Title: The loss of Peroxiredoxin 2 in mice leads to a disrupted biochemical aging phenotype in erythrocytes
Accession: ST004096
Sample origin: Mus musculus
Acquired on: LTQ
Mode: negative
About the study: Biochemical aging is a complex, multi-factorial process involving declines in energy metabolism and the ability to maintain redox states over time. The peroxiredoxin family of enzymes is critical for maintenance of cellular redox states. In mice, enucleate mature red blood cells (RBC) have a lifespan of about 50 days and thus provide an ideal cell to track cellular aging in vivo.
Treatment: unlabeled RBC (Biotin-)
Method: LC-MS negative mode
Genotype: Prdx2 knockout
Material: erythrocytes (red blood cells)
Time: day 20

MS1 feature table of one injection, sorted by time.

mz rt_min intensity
601.3 5.57 2.2e3
608.8 5.57 1.2e4
804.3 5.57 1.1e4
230.2 5.57 9.9e3
872.3 5.57 7.8e3
653.8 5.57 7.8e3
842.7 5.57 7.7e3
731.6 5.57 6.9e3
593.9 5.57 6.4e3
460.7 5.57 6.1e3
468.7 5.57 5.0e3
354.4 5.57 4.9e3
674.0 5.57 2.5e3
791.5 5.58 1.1e4
377.5 5.58 1.1e4
371.2 5.58 8.3e3
561.6 5.58 7.8e3
843.2 5.58 6.6e3
610.9 5.58 6.4e3
654.6 5.58 6.2e3
436.5 5.58 5.7e3
386.4 5.58 5.5e3
775.7 5.58 4.5e3
686.2 5.58 4.3e3
890.2 5.58 4.0e3
625.6 5.58 2.8e3
228.3 5.59 7.9e3
877.8 5.59 6.8e3
450.4 5.59 6.2e3
393.5 5.59 5.1e3
195.2 5.59 5.0e3
399.6 5.59 4.8e3
906.5 5.59 4.2e3
400.8 5.59 4.1e3
374.3 5.59 3.6e3
274.2 5.59 3.2e3
358.3 5.59 9.8e3
131.2 5.59 9.8e3
847.1 5.59 8.2e3
209.1 5.59 7.4e3
